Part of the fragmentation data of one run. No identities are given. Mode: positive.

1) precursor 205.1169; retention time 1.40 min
mz_array: [146.064,118.069,132.086,143.076,170.064,117.064,144.083,115.053,127.058,142.068,188.075,77.040,91.059,130.072,145.109,86.103,116.065,155.064]
intensity_array: [100,47,36,29,29,26,25,13,13,12,11,8,8,7,7,6,6,6]

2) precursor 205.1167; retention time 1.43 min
mz_array: [118.071,146.064,144.084,143.080,142.072,170.063,130.071,117.062,116.063,159.099,115.057,132.085,160.073,133.092,91.061,119.073,171.071,131.092]
intensity_array: [100,56,40,39,33,32,30,28,26,22,21,17,14,12,11,9,9,9]

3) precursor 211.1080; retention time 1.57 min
mz_array: [168.073,196.067,183.094,169.076,197.075,183.157,167.059,141.068,193.083,166.072,139.054,158.175,144.067,154.081,179.073]
intensity_array: [100,38,22,14,11,10,9,9,6,5,5,5,4,4,4]

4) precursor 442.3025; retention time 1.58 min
mz_array: [230.117,244.138,213.090,233.072,86.097,227.102,185.166,231.100,169.100,212.113,184.111,215.145,200.139,133.069,234.075,201.132,213.168,214.164]
intensity_array: [100,24,23,14,12,10,9,9,7,6,6,6,6,6,6,5,5,5]

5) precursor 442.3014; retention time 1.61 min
mz_array: [230.118,213.093,185.170,231.125,233.079,133.064,185.094,86.103,214.099,147.081,244.148,329.182,173.127,186.171,227.116,259.029,327.185,102.064]
intensity_array: [100,40,22,16,11,10,9,8,8,8,8,8,7,6,6,6,6,5]

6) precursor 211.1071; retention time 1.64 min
mz_array: [168.073,196.069,183.097,169.076,197.072,170.071,147.027,169.000,127.087,192.079]
intensity_array: [100,63,22,18,13,5,4,4,4,4]

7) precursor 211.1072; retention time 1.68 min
mz_array: [168.073,196.068,183.098,169.075,197.072,184.101,182.085,181.082,198.076,167.065]
intensity_array: [100,53,30,19,17,8,7,6,6,5]

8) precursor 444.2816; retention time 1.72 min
mz_array: [244.134,173.130,227.103,147.079,130.050,231.122,230.120,213.094,169.126,245.131,201.125,86.103,84.087,182.089,72.087,185.094,403.932,391.273]
intensity_array: [100,40,25,19,18,13,12,12,10,9,9,8,7,7,7,6,6,6]

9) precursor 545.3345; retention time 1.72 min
mz_array: [215.141,230.119,331.166,199.117,70.067,119.085,244.128,216.141,316.210,125.075,207.079,258.121,297.124,373.179,225.093,280.135,169.141,184.107]
intensity_array: [100,78,14,11,11,10,10,8,8,8,8,8,8,8,8,8,7,7]

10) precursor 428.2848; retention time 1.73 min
mz_array: [244.132,147.081,131.055,227.111,314.168,245.138,157.127,269.055,258.158,136.079,217.122,233.072,226.124,300.098,211.153,261.151,387.274,185.137]
intensity_array: [100,38,18,18,15,11,11,9,9,9,8,8,8,7,6,6,6,6]

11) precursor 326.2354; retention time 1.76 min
mz_array: [213.130,214.132,299.039,162.112,110.080,224.033,86.103,308.112,165.055,244.138,255.094,84.087,172.047,215.136,318.139,183.153,232.158,181.066]
intensity_array: [100,11,10,9,9,9,8,8,8,8,8,7,7,6,6,6,6,5]

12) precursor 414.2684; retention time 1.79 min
mz_array: [244.133,143.121,147.079,130.050,213.128,214.126,245.136,70.069,86.099,227.104,134.064,337.071,406.254,294.154,205.130,262.153,226.118,148.084]
intensity_array: [100,35,33,27,20,20,20,17,14,11,8,7,7,7,6,6,6,6]

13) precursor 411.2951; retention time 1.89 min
mz_array: [213.128,171.154,214.131,116.074,172.155,72.083]
intensity_array: [100,15,14,11,6,4]

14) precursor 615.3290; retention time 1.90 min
mz_array: [247.116,351.171,369.181,240.142,129.103,181.101,286.149,249.109,248.119,223.113,258.158,70.067,376.158,241.129,370.180]
intensity_array: [100,12,11,11,9,9,6,6,5,5,5,5,4,4,4]

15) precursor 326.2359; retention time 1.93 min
mz_array: [213.130,70.073,119.048,253.093,229.159,130.050,146.024,214.135,126.054,181.101,94.069,113.047,186.084,283.151,163.062,183.163,249.166,244.178]
intensity_array: [100,16,11,10,9,8,8,8,8,8,7,7,7,7,7,7,7,7]

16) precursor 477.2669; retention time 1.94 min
mz_array: [229.158,378.134,157.102,151.066,150.061,168.077,214.054,281.072,288.139,120.106,155.088,317.060,70.067,244.108,215.070,263.092,136.079,312.187]
intensity_array: [100,62,33,27,27,26,24,18,17,14,14,13,12,12,12,12,11,11]

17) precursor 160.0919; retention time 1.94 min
mz_array: [145.055,130.068,105.067,78.033,117.064,132.079,118.069,95.091]
intensity_array: [100,58,48,47,47,47,38,31]

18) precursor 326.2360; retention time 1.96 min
mz_array: [213.127,70.073,116.074,86.101,214.133,183.158,185.169,211.147,265.263,167.150,230.152,215.146,210.100,279.048,180.048,98.064,120.087,133.055]
intensity_array: [100,32,22,15,12,10,10,9,8,8,8,8,7,7,7,7,6,6]

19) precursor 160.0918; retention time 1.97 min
mz_array: [91.058,130.070,117.062,115.062,142.070,118.064,132.082,90.033,143.074,77.046,140.048]
intensity_array: [100,73,68,50,44,35,31,27,25,24,16]

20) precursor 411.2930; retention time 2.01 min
mz_array: [213.123,244.125,360.253,70.067,285.139,215.127,185.077,197.148,216.147,183.148,214.940,288.118,191.091,181.109,225.151,172.156,174.076,304.165]
intensity_array: [100,11,10,10,10,9,9,8,8,7,7,7,7,6,6,6,6,6]

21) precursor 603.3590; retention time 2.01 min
mz_array: [244.133,197.132,147.080,227.106,407.191,169.134,504.247,245.133,226.093,136.084,233.130,246.147,326.173,271.108,249.091,199.068,360.199,243.146]
intensity_array: [100,21,21,17,17,13,10,10,8,6,6,6,5,5,5,4,4,4]

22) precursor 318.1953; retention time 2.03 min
mz_array: [300.176,227.125,244.171,301.175,125.076,120.085,103.058,84.082,129.107,255.119,181.106,70.065,209.137,130.070,173.132,154.103,147.113,174.098]
intensity_array: [100,92,35,35,34,28,27,23,20,19,19,16,15,14,14,14,13,12]

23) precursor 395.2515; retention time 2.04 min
mz_array: [266.127,155.096,110.077,249.101,217.122,300.151,314.183,221.110,176.091,345.173,199.113,339.212,101.075,183.151,267.135,141.106,209.100,363.181]
intensity_array: [100,96,95,57,49,37,35,27,26,23,22,20,18,15,15,14,14,14]

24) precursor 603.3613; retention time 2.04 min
mz_array: [244.135,197.134,245.137,136.079,169.137,233.134,407.197,147.080,261.131,227.105,360.192,504.255]
intensity_array: [100,23,15,14,14,12,11,9,7,7,6,5]

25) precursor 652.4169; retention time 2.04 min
mz_array: [314.175,217.121,339.207,208.114,634.360,315.179,276.178,181.103,226.119,322.188,211.154,296.160,180.118,294.186,195.113,209.102,321.196]
intensity_array: [100,25,18,17,10,10,10,8,7,7,6,5,5,4,4,4,4]

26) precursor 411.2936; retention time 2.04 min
mz_array: [213.127,171.154,214.128,116.076,217.123,362.216,153.063,323.196,346.177,129.099,170.055,289.147,297.036,152.141,252.039,240.141,390.152,227.154]
intensity_array: [100,21,19,13,9,9,9,9,9,9,8,8,8,8,8,7,7,7]

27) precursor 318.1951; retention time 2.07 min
mz_array: [300.174,227.125,244.168,217.141,125.076,147.114,181.100,153.109,228.124,84.081,126.076,209.139,98.064,301.178,234.886,310.164,70.072,114.059]
intensity_array: [100,35,33,27,23,20,11,10,10,9,9,9,9,8,8,8,7,7]

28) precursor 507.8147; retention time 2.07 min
mz_array: [217.124,314.178,474.222,266.130,345.171,363.184,346.161,191.084,208.109,315.184,267.133,235.125,218.126,209.100,491.239,328.165,110.074,237.121]
intensity_array: [100,42,28,23,22,22,20,17,17,13,12,10,10,10,9,8,8,8]

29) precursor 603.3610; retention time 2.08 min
mz_array: [244.134,245.135,169.137,261.126,147.082,197.134,136.081,504.243,407.199,227.104,233.139,360.195]
intensity_array: [100,24,20,17,16,16,14,11,10,8,7,6]

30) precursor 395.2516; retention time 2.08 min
mz_array: [266.128,110.077,217.122,249.103,155.095,235.124,86.103,248.124,181.101,221.101,297.157,70.072,322.187,202.110,345.173,176.101,269.149,111.077]
intensity_array: [100,94,87,59,43,20,18,17,15,15,13,13,13,12,11,10,10,10]

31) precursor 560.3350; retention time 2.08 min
mz_array: [217.122,231.103,203.106,232.106,245.116,185.094,330.201,86.099,140.078]
intensity_array: [100,52,32,9,7,5,5,4,4]

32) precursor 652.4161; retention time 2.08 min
mz_array: [314.175,217.121,339.206,276.168,315.181,211.148,322.184,340.214,209.101,208.110,321.191,419.230,226.123,634.370,230.123,195.116,316.754,420.235]
intensity_array: [100,22,18,13,13,12,12,10,9,9,8,8,7,6,6,5,5,5]

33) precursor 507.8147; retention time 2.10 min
mz_array: [217.122,314.173,266.132,363.182,110.077,474.215,235.124,346.155,345.169,237.123,328.190,473.232,300.147,155.098,191.085,181.103,208.117,446.225]
intensity_array: [100,55,48,46,32,29,24,23,22,19,17,16,16,14,14,13,13,12]

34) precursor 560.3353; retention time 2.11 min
mz_array: [217.124,231.100,203.108,245.113,70.074,168.069,325.677,141.071,212.146,170.113,213.130,330.207,328.143,241.081,167.092,254.068,86.101,116.070]
intensity_array: [100,38,25,16,8,7,6,6,6,5,5,5,5,5,5,5,5,5]

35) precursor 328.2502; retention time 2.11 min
mz_array: [229.157,215.145,169.134,183.153,230.169,276.175,322.181,116.076,166.130,70.068,137.070,197.130,260.108,167.084,86.098,190.111,165.153,199.122]
intensity_array: [100,31,25,14,13,12,12,8,7,7,7,6,6,6,6,6,6,6]

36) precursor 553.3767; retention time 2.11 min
mz_array: [244.131,211.149,147.080,183.154,245.133,292.201,227.110,229.158,440.243,212.116,310.232]
intensity_array: [100,19,17,9,8,7,6,6,6,4,4]

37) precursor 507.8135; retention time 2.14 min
mz_array: [217.123,314.175,346.159,345.168,363.184,328.685,474.219,491.250,299.161,191.089,101.075,180.114,213.133,266.138,473.231,183.157,476.256,155.099]
intensity_array: [100,64,39,34,31,25,20,19,19,18,18,17,16,16,15,15,15,14]

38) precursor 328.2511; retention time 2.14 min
mz_array: [229.160,215.143,70.068,129.107,185.173,208.111,183.163,207.098,121.088,250.157,146.029,170.063,238.170,324.206,126.004,154.106,213.131,230.172]
intensity_array: [100,81,20,18,18,16,14,13,11,11,11,10,10,10,9,9,9,8]

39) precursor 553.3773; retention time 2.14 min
mz_array: [244.134,211.150,147.080,183.156,245.136,70.067,310.219,197.135,169.137,292.205,227.107,229.160]
intensity_array: [100,34,27,16,15,6,6,5,5,5,5,5]

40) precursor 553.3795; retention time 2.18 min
mz_array: [244.135,211.149,147.081,245.136,183.155,227.106,310.216]
intensity_array: [100,18,17,13,11,5,5]

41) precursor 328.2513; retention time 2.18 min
mz_array: [215.142,216.146,70.069,86.099,229.155,169.140,129.107,180.107,191.038,199.094,218.157,185.172,211.088,213.121,208.117,256.145,101.082,145.048]
intensity_array: [100,19,16,14,13,12,9,9,9,9,8,8,8,8,7,7,7,7]

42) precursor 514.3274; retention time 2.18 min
mz_array: [415.221,284.129,243.140,155.086,169.135,70.067,197.131,416.222,285.135,397.214,256.132,383.199,132.106,302.140,245.135,355.203,187.075,254.156]
intensity_array: [100,75,32,31,27,19,18,16,16,15,14,14,14,13,13,12,11,9]

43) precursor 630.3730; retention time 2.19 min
mz_array: [244.133,217.130,245.137,391.185,147.079,240.131,276.891,337.176,369.188,211.144,384.194,224.119,257.053,421.216,84.052,103.058,456.246,86.103]
intensity_array: [100,21,18,15,12,9,9,7,6,6,6,6,6,6,6,6,6,6]

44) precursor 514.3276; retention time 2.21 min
mz_array: [415.224,284.130,155.085,416.224,197.133,70.072,302.138,127.088,187.076,243.139,256.135,318.174,169.136,159.080,383.191,254.157,229.164,173.094]
intensity_array: [100,82,80,33,31,25,25,25,24,23,20,18,17,16,16,16,15,14]

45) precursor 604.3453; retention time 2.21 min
mz_array: [261.128,326.176,227.106,233.131,489.239,197.133,136.079,169.137,360.195,461.242,441.238,229.119,116.077,490.242,327.180,442.241,245.121,198.134]
intensity_array: [100,93,85,68,54,40,38,38,29,26,25,16,16,14,14,10,9,7]

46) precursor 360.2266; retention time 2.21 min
mz_array: [229.160,247.111,120.083,70.068,213.121,264.112,181.096,69.036,263.149,71.068,138.116,154.113,217.127,231.129,272.180,84.089,130.916,202.128]
intensity_array: [100,15,14,9,9,8,8,7,7,7,6,6,6,6,6,6,5,5]

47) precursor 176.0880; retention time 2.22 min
mz_array: [159.072,120.052,130.069,174.098,144.052,103.057,128.054,89.044,160.073,92.048,156.042,119.055,116.056,157.060,158.063,90.051,146.997,161.074]
intensity_array: [100,24,21,15,11,9,8,8,8,7,7,6,6,6,6,5,5,5]

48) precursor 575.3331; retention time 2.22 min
mz_array: [217.136,428.222,226.129,245.140,331.162,120.088,234.112,195.121,323.169,332.166,70.072,213.132,126.058,230.121,211.147,461.221,417.235,409.743]
intensity_array: [100,86,62,54,50,35,29,26,24,23,21,20,18,16,15,15,14,14]

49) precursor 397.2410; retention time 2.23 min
mz_array: [229.159,266.126,183.142,110.077,217.132,163.087,101.075,143.120,339.210,84.087,230.162,312.199,205.111,297.058,328.143,102.090,232.071,175.095]
intensity_array: [100,61,14,13,12,12,10,10,9,9,9,9,9,9,9,8,8,7]

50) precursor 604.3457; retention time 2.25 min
mz_array: [261.128,233.133,326.175,227.109,136.080,489.240,197.131,360.192,169.138,116.074,461.238,441.242,229.122,262.129,245.117,342.183,327.173,442.237]
intensity_array: [100,73,66,63,55,50,38,30,28,19,17,16,16,14,14,13,11,9]

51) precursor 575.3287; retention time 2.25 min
mz_array: [217.138,428.216,331.167,120.086,226.122,314.142,234.114,175.095,195.116,429.219,246.138,245.122,213.097,70.072,211.144,216.130,203.084,218.138]
intensity_array: [100,93,47,36,21,17,16,16,14,13,12,12,12,12,12,11,10,9]

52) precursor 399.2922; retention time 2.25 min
mz_array: [229.161,70.067,143.123,236.108,130.072,285.118,72.082,224.100,202.065,212.139,230.171,254.149,215.164,220.120,332.824,285.193,229.292,159.099]
intensity_array: [100,25,13,10,9,8,8,8,8,8,8,7,7,7,7,6,6,6]

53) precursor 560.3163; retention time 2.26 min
mz_array: [245.117,169.102,141.106,246.125,120.085,217.138,316.168,70.067,247.125,392.175,386.271,360.196,142.107]
intensity_array: [100,29,13,11,10,7,6,5,5,5,4,4,4]

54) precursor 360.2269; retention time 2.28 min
mz_array: [229.158,104.058,230.162,70.073,201.109]
intensity_array: [100,19,15,7,6]

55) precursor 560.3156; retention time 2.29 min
mz_array: [245.120,169.101,141.106,246.122,120.085,298.160,413.222,316.172,217.137,247.111]
intensity_array: [100,39,20,15,12,8,6,6,5,4]

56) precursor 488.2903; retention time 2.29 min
mz_array: [244.135,341.186,217.138,120.086,245.137,147.077,233.132,279.144,218.143,211.154,246.144,257.155,170.100,284.150,242.088,231.110,349.137,164.082]
intensity_array: [100,65,44,29,27,17,13,12,10,10,10,10,9,9,9,9,9,8]

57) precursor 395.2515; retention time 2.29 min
mz_array: [266.134,217.128,110.078,229.157,218.129,156.096,393.192,249.112,96.076,193.084,209.096,336.065,141.114,169.142,312.176,153.047,204.090,267.114]
intensity_array: [100,25,22,18,16,14,11,10,10,10,10,10,9,9,9,9,9,9]

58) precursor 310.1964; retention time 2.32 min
mz_array: [244.170,217.136,84.085,147.122,104.052,130.091,300.174,120.086,70.069,129.107,226.162,112.080,218.138,161.058,227.154,247.887,209.153,246.164]
intensity_array: [100,67,54,45,39,38,35,32,26,23,18,14,13,12,12,11,11,11]

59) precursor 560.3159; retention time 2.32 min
mz_array: [245.118,169.104,141.106,246.119,316.167,298.161,217.138,70.072,120.084,170.103,270.163]
intensity_array: [100,17,17,17,14,8,7,7,7,6,5]

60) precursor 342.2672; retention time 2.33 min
mz_array: [229.157,230.160,129.107,183.155,70.070,175.062,175.121,184.159,269.045,171.079,230.239,283.195,285.129,179.048,314.682,191.117,202.110,254.118]
intensity_array: [100,16,13,12,12,8,8,7,7,6,6,6,6,6,6,5,5,5]

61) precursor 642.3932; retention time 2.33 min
mz_array: [472.243,226.122,355.160,115.090,473.249,198.128,227.127,454.221,455.211,357.170,258.106,525.266,356.159,228.131,528.191,456.224,360.193,310.141]
intensity_array: [100,86,43,27,24,23,19,13,12,11,11,10,9,9,9,8,8,8]

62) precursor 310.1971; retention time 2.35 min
mz_array: [147.115,244.169,217.136,104.058,84.085,120.084,245.172,129.110,218.142,130.087,226.156,70.073,209.133,98.067,300.180,121.087,131.099,158.103]
intensity_array: [100,100,68,36,33,32,27,25,22,20,20,19,19,14,12,10,10,9]

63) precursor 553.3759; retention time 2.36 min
mz_array: [229.158,212.106,440.251,183.158,325.190,309.159,326.207,167.086,244.143,211.148,268.146,277.113,310.152,184.110,213.123,343.199,327.170,168.090]
intensity_array: [100,33,28,25,16,15,13,11,11,10,9,9,9,9,9,7,7,7]

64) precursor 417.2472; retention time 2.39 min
mz_array: [127.091,155.084,120.083,217.137,70.068,156.093,274.161,218.138,229.167,129.107,111.070,257.156,263.144,125.076,233.091,366.170,131.084,227.174]
intensity_array: [100,63,30,18,17,15,12,12,11,10,9,9,9,8,8,8,7,7]

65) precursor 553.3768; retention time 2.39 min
mz_array: [229.158,212.110,309.150,325.195,343.199,195.080,211.150,440.262,183.156,230.167,310.155,167.088,267.133,307.186,184.112,441.254,326.185,239.143]
intensity_array: [100,37,24,22,18,17,15,14,14,13,8,7,7,6,6,6,5,5]

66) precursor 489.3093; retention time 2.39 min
mz_array: [261.126,233.136,211.150,183.154,116.076,279.139,70.066,136.080,374.211,234.133,212.151,137.086,376.190,263.141,86.103,244.128,375.214,245.129]
intensity_array: [100,95,75,65,36,36,26,25,23,22,22,18,18,17,16,16,12,11]

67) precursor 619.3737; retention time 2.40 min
mz_array: [244.170,391.234,376.182,358.164,217.142,245.133,229.115,70.073,213.128,185.117,230.104,186.128,147.123,218.138,498.203,504.698,209.133,552.371]
intensity_array: [100,37,34,22,19,16,15,14,14,12,10,10,10,9,9,9,9,9]

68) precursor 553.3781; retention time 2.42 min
mz_array: [229.159,212.109,325.188,440.254,309.151,211.149,343.206,267.139,183.156,326.181,167.085,230.164,184.111,423.227,195.085,239.141]
intensity_array: [100,43,18,18,16,12,11,10,10,10,9,7,6,5,5,4]

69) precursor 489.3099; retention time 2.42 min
mz_array: [233.134,136.080,261.128,211.148,116.075,70.068,279.139,183.153,120.088,245.138,234.134,263.143,376.199,86.100,119.055,98.063,184.151,374.211]
intensity_array: [100,91,79,61,45,39,36,34,21,19,18,18,15,13,10,10,9,8]

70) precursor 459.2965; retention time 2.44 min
mz_array: [263.143,360.197,197.130,169.135,264.146,361.201,256.186,251.140,166.089,329.218,198.137,229.165,199.185,353.079,365.207,209.130,223.157,170.141]
intensity_array: [100,54,19,18,16,16,8,8,8,7,6,6,6,6,6,6,6,6]

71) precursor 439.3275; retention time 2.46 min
mz_array: [229.160,326.214,183.153,211.148,230.161,70.070,327.217,98.061,86.100,212.148,126.061,244.168,184.159,195.124]
intensity_array: [100,93,42,38,15,11,10,8,6,6,6,5,4,4]

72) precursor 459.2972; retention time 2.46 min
mz_array: [263.143,360.196,169.141,197.133,264.144,361.202,195.116,70.070,170.138,166.088,198.134,230.162,364.221,348.185,320.099]
intensity_array: [100,58,20,10,10,9,8,8,6,6,5,5,5,4,4]

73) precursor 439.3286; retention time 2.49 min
mz_array: [229.161,326.211,183.154,211.148,327.215,86.099,230.162,98.066,70.070,184.151,195.120,116.078]
intensity_array: [100,68,31,25,13,11,8,7,5,5,5,4]

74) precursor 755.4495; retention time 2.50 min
mz_array: [229.160,212.107,440.253,441.251,184.111,423.222,230.162,527.247,343.204,316.150,309.157,325.183,195.076,482.221,385.205,354.170,175.079,510.226]
intensity_array: [100,67,56,18,16,16,11,11,11,9,8,8,7,7,6,6,6,6]

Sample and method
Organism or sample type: Pseudomonas aeruginosa
MS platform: microTOF LC
Study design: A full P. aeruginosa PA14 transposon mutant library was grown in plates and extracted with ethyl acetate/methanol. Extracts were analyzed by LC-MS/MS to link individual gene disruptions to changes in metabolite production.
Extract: ethyl acetate/methanol
Genotype: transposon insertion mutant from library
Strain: PA14
Data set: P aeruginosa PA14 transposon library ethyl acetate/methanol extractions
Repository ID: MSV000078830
